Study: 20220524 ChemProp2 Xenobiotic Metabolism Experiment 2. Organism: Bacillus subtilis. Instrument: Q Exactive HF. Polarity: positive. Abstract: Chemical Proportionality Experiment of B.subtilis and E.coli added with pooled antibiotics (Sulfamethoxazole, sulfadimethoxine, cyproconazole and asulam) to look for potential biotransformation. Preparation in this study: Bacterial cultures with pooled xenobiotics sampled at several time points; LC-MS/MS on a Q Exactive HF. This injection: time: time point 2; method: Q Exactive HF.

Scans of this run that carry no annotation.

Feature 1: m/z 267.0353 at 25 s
[
#1 267.032 14%
#2 265.019 14%
#3 252.983 18%
#4 247.012 8%
#5 231.127 7%
#6 229.001 30%
#7 224.826 17%
#8 91.058 100%
#9 90.929 7%
#10 73.047 67%
]

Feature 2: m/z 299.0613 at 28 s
[
#1 299.061 48%
#2 285.028 100%
#3 283.053 9%
#4 268.996 42%
#5 227.041 11%
#6 224.833 11%
#7 224.811 12%
#8 91.058 29%
#9 73.047 13%
#10 56.024 8%
]

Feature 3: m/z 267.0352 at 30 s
[
#1 267.031 11%
#2 265.019 12%
#3 252.983 33%
#4 247.012 12%
#5 229.001 22%
#6 227.022 10%
#7 224.815 14%
#8 199.037 8%
#9 91.058 100%
#10 73.047 59%
]

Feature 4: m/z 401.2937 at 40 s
[
#1 362.409 7%
#2 285.014 6%
#3 224.838 7%
#4 224.818 10%
#5 222.047 6%
#6 183.162 12%
#7 74.097 100%
]

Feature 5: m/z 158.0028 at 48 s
[
#1 148.018 3%
#2 130.065 7%
#3 125.003 100%
#4 113.060 4%
#5 106.992 21%
#6 97.008 36%
#7 78.998 9%
#8 72.081 5%
]

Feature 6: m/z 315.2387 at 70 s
[
#1 303.044 13%
#2 224.821 18%
#3 74.097 100%
#4 53.954 5%
]

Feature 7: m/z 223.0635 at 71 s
[
#1 223.063 49%
#2 209.012 15%
#3 207.105 22%
#4 207.033 13%
#5 196.112 17%
#6 195.091 100%
#7 180.081 72%
#8 93.054 14%
#9 91.058 18%
#10 73.048 17%
]

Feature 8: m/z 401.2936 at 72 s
[
#1 219.969 43%
#2 183.162 12%
#3 156.012 8%
#4 74.097 100%
#5 68.022 5%
]

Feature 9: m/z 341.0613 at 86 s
[
#1 341.062 100%
#2 323.048 19%
#3 319.021 14%
#4 256.043 14%
#5 235.017 20%
#6 224.828 30%
#7 204.997 48%
#8 126.016 11%
#9 91.058 34%
#10 80.948 51%
]

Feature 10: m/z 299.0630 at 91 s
[
#1 299.060 100%
#2 285.029 10%
#3 283.030 16%
#4 281.052 6%
#5 276.121 6%
#6 271.096 11%
#7 266.997 8%
#8 105.894 5%
#9 102.971 6%
#10 84.960 21%
]

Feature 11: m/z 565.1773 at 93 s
[
#1 537.182 25%
#2 519.168 15%
#3 387.064 7%
#4 369.056 25%
#5 359.071 100%
#6 341.060 32%
#7 323.069 9%
#8 224.860 9%
#9 224.836 7%
#10 204.997 7%
]

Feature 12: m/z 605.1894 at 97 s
[
#1 562.467 5%
#2 363.084 18%
#3 345.074 35%
#4 335.091 92%
#5 317.080 100%
#6 299.073 9%
#7 223.226 17%
#8 95.115 6%
]

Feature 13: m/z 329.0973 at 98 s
[
#1 329.098 65%
#2 319.113 100%
#3 319.070 6%
#4 301.103 21%
#5 284.151 5%
#6 240.057 11%
#7 224.858 10%
#8 224.836 6%
#9 123.079 7%
#10 107.018 4%
]

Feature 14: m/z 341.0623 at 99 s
[
#1 341.061 100%
#2 323.050 28%
#3 272.002 28%
#4 246.022 12%
#5 235.021 30%
#6 224.849 27%
#7 204.998 47%
#8 119.131 11%
#9 91.058 26%
#10 80.948 84%
]

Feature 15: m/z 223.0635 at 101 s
[
#1 223.063 50%
#2 218.995 44%
#3 218.969 100%
#4 195.091 46%
#5 180.081 52%
#6 160.975 15%
#7 91.057 24%
#8 73.047 18%
]

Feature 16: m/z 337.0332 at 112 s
[
#1 337.033 22%
#2 309.038 100%
#3 307.038 6%
#4 293.063 9%
#5 279.045 31%
#6 261.035 8%
#7 235.018 8%
#8 220.220 32%
#9 168.014 8%
#10 163.087 6%
]

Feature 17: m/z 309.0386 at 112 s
[
#1 309.038 100%
#2 279.046 34%
#3 261.034 10%
#4 243.024 5%
#5 235.019 11%
#6 233.038 5%
#7 220.151 29%
#8 168.013 8%
#9 163.087 10%
#10 80.948 8%
]

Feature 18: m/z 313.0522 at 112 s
[
#1 303.068 100%
#2 285.092 9%
#3 285.058 55%
#4 273.075 14%
#5 255.129 6%
#6 255.065 66%
#7 237.053 11%
#8 224.853 6%
#9 224.832 11%
#10 84.960 9%
]

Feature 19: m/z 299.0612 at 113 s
[
#1 299.062 100%
#2 287.080 20%
#3 285.029 7%
#4 283.029 21%
#5 266.995 9%
#6 241.076 10%
#7 213.082 7%
#8 197.086 11%
#9 188.049 13%
#10 133.109 7%
]

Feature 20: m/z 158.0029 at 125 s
[
#1 148.019 3%
#2 130.065 4%
#3 125.003 100%
#4 113.060 3%
#5 106.992 21%
#6 97.008 36%
#7 78.998 8%
#8 72.081 5%
]

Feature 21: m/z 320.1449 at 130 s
[
#1 315.140 57%
#2 297.129 100%
#3 287.144 45%
#4 279.121 9%
#5 269.134 17%
#6 251.124 13%
#7 224.849 8%
#8 224.825 7%
#9 193.134 20%
#10 184.045 6%
]

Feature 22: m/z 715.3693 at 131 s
[
#1 473.535 4%
#2 336.123 5%
#3 331.117 48%
#4 313.107 100%
#5 303.122 11%
#6 295.097 7%
#7 285.111 19%
#8 224.833 5%
#9 102.971 7%
#10 84.960 37%
]

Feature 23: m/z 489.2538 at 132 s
[
#1 489.255 7%
#2 479.267 10%
#3 315.140 57%
#4 297.129 100%
#5 287.145 24%
#6 279.120 7%
#7 269.134 14%
#8 251.124 7%
#9 222.825 11%
#10 193.133 21%
]

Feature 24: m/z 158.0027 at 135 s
[
#1 148.018 3%
#2 130.065 3%
#3 125.003 100%
#4 113.060 4%
#5 106.992 22%
#6 97.008 37%
#7 86.097 6%
#8 78.997 8%
#9 72.081 4%
]

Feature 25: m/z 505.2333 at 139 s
[
#1 331.117 35%
#2 313.107 100%
#3 303.123 26%
#4 295.095 8%
#5 285.112 31%
#6 267.102 7%
#7 221.214 14%
#8 221.188 7%
#9 102.970 8%
#10 84.960 68%
]

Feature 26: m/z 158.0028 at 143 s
[
#1 148.018 3%
#2 130.065 3%
#3 125.003 100%
#4 113.060 4%
#5 106.992 23%
#6 97.008 34%
#7 78.998 9%
#8 72.081 4%
]

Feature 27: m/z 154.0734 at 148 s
[
#1 154.074 100%
#2 152.063 4%
#3 137.071 4%
#4 136.076 3%
#5 129.061 3%
#6 126.079 8%
#7 125.071 3%
#8 112.027 8%
#9 98.048 5%
#10 70.066 94%
]

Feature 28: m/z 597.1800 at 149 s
[
#1 569.187 10%
#2 454.202 5%
#3 371.070 30%
#4 353.059 11%
#5 343.076 100%
#6 325.062 7%
#7 224.854 13%
#8 107.899 5%
]

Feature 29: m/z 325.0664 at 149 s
[
#1 303.340 15%
#2 288.070 14%
#3 253.055 36%
#4 219.008 100%
#5 182.039 13%
#6 80.948 52%
]

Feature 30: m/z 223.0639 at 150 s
[
#1 223.064 100%
#2 205.133 57%
#3 91.058 71%
#4 83.867 58%
#5 74.949 55%
]

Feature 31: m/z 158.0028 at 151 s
[
#1 148.018 3%
#2 130.065 18%
#3 125.003 100%
#4 113.060 4%
#5 106.992 23%
#6 97.008 37%
#7 78.998 9%
#8 72.081 4%
]

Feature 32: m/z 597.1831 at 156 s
[
#1 569.187 11%
#2 371.071 5%
#3 353.061 15%
#4 343.076 100%
#5 325.064 2%
#6 297.070 2%
]

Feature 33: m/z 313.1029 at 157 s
[
#1 313.103 47%
#2 303.118 100%
#3 296.102 4%
#4 285.108 8%
#5 240.058 6%
#6 182.060 3%
#7 120.081 45%
#8 54.085 3%
]

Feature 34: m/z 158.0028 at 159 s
[
#1 148.019 4%
#2 130.065 3%
#3 125.003 100%
#4 113.060 4%
#5 106.992 23%
#6 97.008 37%
#7 78.997 10%
#8 72.081 5%
]

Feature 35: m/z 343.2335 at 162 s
[
#1 261.480 3%
#2 223.327 12%
#3 168.270 4%
#4 120.183 3%
#5 88.762 4%
#6 80.461 4%
#7 74.097 100%
#8 57.071 13%
]

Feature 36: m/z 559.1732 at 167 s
[
#1 306.120 16%
#2 303.340 8%
#3 276.041 100%
#4 276.009 8%
#5 217.918 12%
#6 217.892 52%
#7 155.973 5%
#8 64.037 4%
]

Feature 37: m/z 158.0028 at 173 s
[
#1 148.018 3%
#2 125.003 100%
#3 113.060 3%
#4 106.992 20%
#5 97.008 34%
#6 78.998 9%
#7 72.081 4%
]

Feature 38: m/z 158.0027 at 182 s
[
#1 148.018 3%
#2 125.003 100%
#3 113.060 4%
#4 106.992 22%
#5 97.008 33%
#6 78.998 8%
#7 72.081 4%
]

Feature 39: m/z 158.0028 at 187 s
[
#1 148.019 4%
#2 125.003 100%
#3 113.060 5%
#4 106.992 22%
#5 97.008 34%
#6 78.998 10%
#7 72.081 4%
]

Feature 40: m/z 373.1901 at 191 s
[
#1 303.329 7%
#2 298.937 6%
#3 219.927 39%
#4 188.074 28%
#5 188.056 7%
#6 160.079 100%
#7 92.017 8%
#8 86.097 33%
#9 74.097 14%
#10 54.070 6%
]

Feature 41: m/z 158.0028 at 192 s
[
#1 148.018 3%
#2 125.003 100%
#3 113.060 4%
#4 106.992 22%
#5 97.008 37%
#6 78.998 8%
#7 72.081 4%
]

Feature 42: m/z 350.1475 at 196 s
[
#1 329.033 8%
#2 283.271 7%
#3 224.844 12%
#4 205.095 100%
#5 126.067 6%
#6 74.097 26%
]

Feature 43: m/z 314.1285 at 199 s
[
#1 314.127 57%
#2 303.356 4%
#3 286.191 5%
#4 268.096 9%
#5 224.847 13%
#6 184.076 7%
#7 182.084 100%
#8 181.077 11%
#9 74.097 5%
]

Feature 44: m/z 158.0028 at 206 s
[
#1 148.018 5%
#2 125.003 100%
#3 113.060 4%
#4 106.992 25%
#5 97.008 38%
#6 78.998 10%
#7 72.081 4%
]

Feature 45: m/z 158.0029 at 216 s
[
#1 148.018 4%
#2 125.003 100%
#3 113.060 3%
#4 106.992 22%
#5 97.008 37%
#6 78.998 10%
#7 72.081 5%
]

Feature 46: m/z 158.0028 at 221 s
[
#1 148.019 4%
#2 125.003 100%
#3 113.060 4%
#4 106.992 23%
#5 97.008 39%
#6 78.998 9%
#7 72.081 5%
]

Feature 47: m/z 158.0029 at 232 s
[
#1 148.018 4%
#2 125.003 100%
#3 113.060 5%
#4 106.992 22%
#5 97.008 37%
#6 78.998 8%
#7 72.081 5%
]

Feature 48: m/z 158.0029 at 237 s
[
#1 148.019 5%
#2 125.003 100%
#3 113.060 5%
#4 106.992 22%
#5 97.008 35%
#6 78.998 9%
#7 72.081 5%
]

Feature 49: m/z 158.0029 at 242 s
[
#1 148.018 4%
#2 125.003 100%
#3 113.060 4%
#4 106.992 23%
#5 97.008 35%
#6 78.997 10%
#7 72.081 5%
]

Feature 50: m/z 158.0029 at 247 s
[
#1 148.018 4%
#2 125.003 100%
#3 113.060 4%
#4 106.992 23%
#5 97.008 36%
#6 78.998 8%
#7 72.081 4%
]

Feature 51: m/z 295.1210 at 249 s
[
#1 295.121 22%
#2 219.887 4%
#3 141.995 4%
#4 140.991 5%
#5 128.016 74%
#6 127.012 100%
#7 71.044 12%
#8 71.038 7%
#9 70.041 81%
#10 69.071 4%
]

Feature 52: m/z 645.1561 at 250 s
[
#1 645.155 100%
#2 547.904 5%
#3 423.075 22%
#4 372.054 80%
#5 303.322 10%
#6 273.017 5%
#7 263.045 5%
#8 149.973 23%
#9 133.140 4%
#10 125.015 7%
]

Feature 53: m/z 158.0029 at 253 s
[
#1 148.018 5%
#2 125.003 100%
#3 113.060 6%
#4 106.992 21%
#5 97.008 36%
#6 78.998 10%
#7 72.081 4%
]

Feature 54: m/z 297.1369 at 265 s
[
#1 297.136 17%
#2 224.849 10%
#3 157.023 5%
#4 156.047 5%
#5 128.016 66%
#6 127.012 95%
#7 71.044 18%
#8 71.037 8%
#9 70.041 100%
#10 55.055 5%
]

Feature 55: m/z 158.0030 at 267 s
[
#1 148.019 4%
#2 125.003 100%
#3 113.060 5%
#4 106.992 21%
#5 102.091 5%
#6 97.008 37%
#7 78.998 8%
#8 72.081 5%
]

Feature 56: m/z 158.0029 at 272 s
[
#1 148.018 5%
#2 125.003 100%
#3 113.060 5%
#4 106.992 23%
#5 102.092 4%
#6 97.008 35%
#7 78.998 8%
#8 72.081 5%
]

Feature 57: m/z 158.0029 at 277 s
[
#1 148.019 4%
#2 125.003 100%
#3 113.060 5%
#4 106.992 21%
#5 102.092 3%
#6 97.008 33%
#7 78.998 7%
#8 72.081 5%
]

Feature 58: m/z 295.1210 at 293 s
[
#1 295.121 11%
#2 128.016 11%
#3 127.012 14%
#4 71.044 15%
#5 71.038 7%
#6 70.041 100%
]

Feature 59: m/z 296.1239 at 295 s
[
#1 296.124 11%
#2 129.019 4%
#3 128.016 14%
#4 127.012 13%
#5 71.044 26%
#6 71.038 13%
#7 70.041 100%
]

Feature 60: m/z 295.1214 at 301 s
[
#1 295.123 8%
#2 267.321 2%
#3 128.016 9%
#4 127.012 14%
#5 71.044 16%
#6 71.038 9%
#7 70.041 100%
]

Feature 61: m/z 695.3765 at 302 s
[
#1 685.696 4%
#2 359.182 100%
#3 303.325 7%
#4 301.234 4%
#5 220.282 10%
#6 204.944 5%
#7 80.003 4%
]

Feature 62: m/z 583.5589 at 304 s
[
#1 583.558 10%
#2 296.275 100%
#3 295.279 4%
#4 270.279 17%
#5 224.937 4%
#6 224.850 9%
#7 189.983 4%
#8 114.072 11%
#9 71.086 6%
#10 57.071 6%
]

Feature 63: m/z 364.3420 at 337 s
[
#1 325.699 7%
#2 303.329 10%
#3 74.097 100%
#4 59.895 6%
#5 57.906 8%
#6 57.071 10%
]

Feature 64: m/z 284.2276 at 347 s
[
#1 284.228 41%
#2 237.097 10%
#3 221.099 6%
#4 219.914 25%
#5 171.014 100%
#6 155.019 19%
#7 153.004 9%
#8 149.018 6%
#9 90.977 5%
#10 80.949 5%
]

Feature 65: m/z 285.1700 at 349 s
[
#1 237.097 16%
#2 221.102 5%
#3 194.030 3%
#4 171.014 100%
#5 155.019 22%
#6 153.003 8%
]

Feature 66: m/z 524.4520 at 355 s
[
#1 303.340 2%
#2 219.200 15%
#3 89.060 3%
#4 74.097 100%
#5 57.071 9%
]

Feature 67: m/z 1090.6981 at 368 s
[
#1 1090.697 100%
#2 832.503 21%
#3 760.519 18%
#4 721.447 34%
#5 689.481 8%
#6 463.252 16%
#7 391.267 34%
#8 365.252 7%
#9 320.230 13%
#10 281.183 7%
]

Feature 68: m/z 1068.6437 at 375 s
[
#1 1068.643 100%
#2 1050.639 26%
#3 726.463 10%
#4 725.454 11%
#5 686.469 10%
#6 370.142 9%
#7 365.253 10%
#8 303.336 11%
#9 289.149 9%
#10 286.114 10%
]

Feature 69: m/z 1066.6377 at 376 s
[
#1 1066.638 100%
#2 1048.626 28%
#3 724.458 25%
#4 684.466 12%
#5 498.265 9%
#6 453.243 13%
#7 369.139 16%
#8 365.252 18%
#9 289.151 11%
#10 286.113 12%
]

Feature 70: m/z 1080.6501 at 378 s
[
#1 1080.653 100%
#2 1062.643 27%
#3 738.474 28%
#4 698.482 16%
#5 498.265 14%
#6 453.243 12%
#7 369.140 17%
#8 365.252 21%
#9 289.148 12%
#10 286.113 13%
]

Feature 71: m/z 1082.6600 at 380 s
[
#1 1082.659 100%
#2 1064.647 28%
#3 740.480 11%
#4 739.475 10%
#5 499.267 6%
#6 369.138 9%
#7 366.255 6%
#8 365.254 9%
#9 289.150 8%
#10 286.114 8%
]

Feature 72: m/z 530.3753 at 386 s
[
#1 457.283 7%
#2 401.224 35%
#3 345.160 13%
#4 303.312 5%
#5 289.098 4%
#6 74.097 100%
#7 57.071 11%
]

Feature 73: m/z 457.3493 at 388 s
[
#1 457.351 100%
#2 269.002 6%
#3 184.889 17%
#4 95.926 6%
#5 78.062 5%
#6 74.097 8%
]

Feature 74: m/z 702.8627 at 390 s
[
#1 461.235 3%
#2 362.924 8%
#3 226.951 100%
#4 224.909 4%
#5 224.887 5%
#6 188.198 3%
#7 158.964 63%
#8 90.977 65%
#9 89.060 4%
#10 70.075 3%
]

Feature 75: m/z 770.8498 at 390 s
[
#1 362.923 11%
#2 303.321 4%
#3 226.951 100%
#4 218.926 26%
#5 158.964 47%
#6 114.128 4%
#7 90.977 57%
]

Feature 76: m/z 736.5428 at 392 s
[
#1 607.388 6%
#2 562.762 4%
#3 551.334 5%
#4 495.267 11%
#5 439.200 6%
#6 303.329 6%
#7 281.050 4%
#8 225.945 4%
#9 74.097 100%
#10 57.071 10%
]

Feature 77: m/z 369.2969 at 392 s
[
#1 369.298 100%
#2 303.330 10%
#3 146.828 6%
#4 128.947 6%
#5 96.922 12%
#6 64.930 5%
]

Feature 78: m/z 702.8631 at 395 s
[
#1 362.924 5%
#2 304.964 3%
#3 303.323 5%
#4 226.951 100%
#5 226.926 6%
#6 218.962 5%
#7 218.936 20%
#8 158.964 65%
#9 90.977 70%
]

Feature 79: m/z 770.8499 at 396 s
[
#1 746.242 3%
#2 534.215 4%
#3 523.873 3%
#4 362.925 8%
#5 303.325 9%
#6 226.951 100%
#7 158.964 54%
#8 107.933 3%
#9 104.107 4%
#10 90.977 59%
]

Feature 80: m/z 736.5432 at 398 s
[
#1 607.794 3%
#2 551.326 6%
#3 495.264 11%
#4 439.201 5%
#5 421.414 3%
#6 303.332 5%
#7 135.003 4%
#8 90.003 3%
#9 74.097 100%
#10 57.071 11%
]

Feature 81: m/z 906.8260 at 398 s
[
#1 741.803 6%
#2 679.937 5%
#3 459.470 6%
#4 430.916 10%
#5 362.927 21%
#6 272.842 5%
#7 226.951 100%
#8 224.892 10%
#9 158.964 49%
#10 90.977 36%
]

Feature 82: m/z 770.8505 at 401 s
[
#1 720.945 3%
#2 449.071 2%
#3 362.924 9%
#4 303.332 7%
#5 226.951 100%
#6 158.964 51%
#7 129.076 3%
#8 104.107 4%
#9 90.977 58%
]

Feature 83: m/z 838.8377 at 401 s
[
#1 722.825 5%
#2 362.925 19%
#3 320.154 4%
#4 303.334 7%
#5 294.940 6%
#6 226.951 100%
#7 169.985 4%
#8 158.964 62%
#9 115.110 4%
#10 90.977 54%
]

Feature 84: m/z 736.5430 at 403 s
[
#1 607.395 4%
#2 551.325 8%
#3 495.263 12%
#4 439.207 7%
#5 383.137 3%
#6 327.078 4%
#7 303.324 9%
#8 259.019 4%
#9 74.097 100%
#10 57.071 14%
]

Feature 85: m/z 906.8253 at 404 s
[
#1 564.643 6%
#2 487.486 6%
#3 450.494 6%
#4 430.909 8%
#5 362.925 18%
#6 294.941 7%
#7 226.951 100%
#8 158.964 60%
#9 111.918 5%
#10 90.977 53%
]

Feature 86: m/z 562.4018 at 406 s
[
#1 562.397 19%
#2 135.868 5%
#3 90.978 5%
#4 74.097 100%
#5 57.071 7%
]

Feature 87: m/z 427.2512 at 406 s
[
#1 427.250 55%
#2 281.068 22%
#3 265.074 25%
#4 247.012 32%
#5 232.996 30%
#6 229.002 100%
#7 214.986 56%
#8 213.006 31%
#9 198.991 22%
#10 197.012 19%
]

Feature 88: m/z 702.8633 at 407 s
[
#1 366.307 2%
#2 362.926 4%
#3 303.328 6%
#4 294.938 4%
#5 271.784 2%
#6 255.065 2%
#7 226.951 100%
#8 158.964 64%
#9 90.977 72%
#10 85.056 2%
]

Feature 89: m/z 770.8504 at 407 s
[
#1 554.964 3%
#2 543.444 3%
#3 362.924 10%
#4 294.939 5%
#5 226.951 100%
#6 219.110 17%
#7 219.084 5%
#8 214.037 3%
#9 158.964 58%
#10 90.977 65%
]

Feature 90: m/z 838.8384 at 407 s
[
#1 720.927 5%
#2 430.911 4%
#3 362.924 16%
#4 303.351 7%
#5 303.311 7%
#6 294.937 7%
#7 226.951 100%
#8 226.926 7%
#9 158.964 50%
#10 90.977 45%
]

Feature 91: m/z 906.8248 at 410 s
[
#1 509.071 6%
#2 430.909 6%
#3 376.969 5%
#4 362.925 22%
#5 294.938 8%
#6 227.258 5%
#7 226.951 100%
#8 224.900 9%
#9 158.964 58%
#10 90.977 43%
]

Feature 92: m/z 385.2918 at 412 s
[
#1 385.293 100%
#2 303.340 11%
#3 303.305 6%
#4 232.159 6%
#5 217.949 45%
#6 217.921 28%
#7 87.883 6%
#8 59.970 6%
]

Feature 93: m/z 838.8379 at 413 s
[
#1 473.523 3%
#2 430.912 6%
#3 362.926 19%
#4 311.821 3%
#5 303.346 6%
#6 294.940 6%
#7 226.951 100%
#8 226.926 6%
#9 158.964 52%
#10 90.977 53%
]

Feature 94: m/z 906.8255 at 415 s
[
#1 821.005 4%
#2 430.913 7%
#3 362.927 22%
#4 294.939 7%
#5 262.800 4%
#6 226.951 100%
#7 224.907 4%
#8 224.885 8%
#9 158.964 42%
#10 90.977 38%
]

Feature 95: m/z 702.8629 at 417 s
[
#1 362.924 4%
#2 303.326 4%
#3 294.940 3%
#4 265.190 3%
#5 226.951 100%
#6 158.964 66%
#7 90.977 74%
]

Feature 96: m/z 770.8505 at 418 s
[
#1 362.925 10%
#2 303.349 2%
#3 303.315 4%
#4 294.937 4%
#5 226.951 100%
#6 158.964 54%
#7 96.956 2%
#8 90.977 66%
]

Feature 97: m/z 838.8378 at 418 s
[
#1 430.911 6%
#2 423.206 3%
#3 407.471 3%
#4 362.927 14%
#5 303.324 7%
#6 294.938 5%
#7 226.976 5%
#8 226.951 100%
#9 158.964 56%
#10 90.977 48%
]

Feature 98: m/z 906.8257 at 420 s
[
#1 478.015 4%
#2 430.910 6%
#3 362.926 21%
#4 303.315 6%
#5 294.938 9%
#6 226.951 100%
#7 218.021 13%
#8 217.994 24%
#9 158.964 38%
#10 90.977 37%
]

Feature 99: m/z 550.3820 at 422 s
[
#1 253.949 5%
#2 117.068 5%
#3 91.099 5%
#4 82.917 4%
#5 74.097 100%
#6 57.071 11%
]

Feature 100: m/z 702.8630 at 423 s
[
#1 362.924 4%
#2 303.344 2%
#3 303.309 3%
#4 226.951 100%
#5 158.964 54%
#6 90.977 58%
]
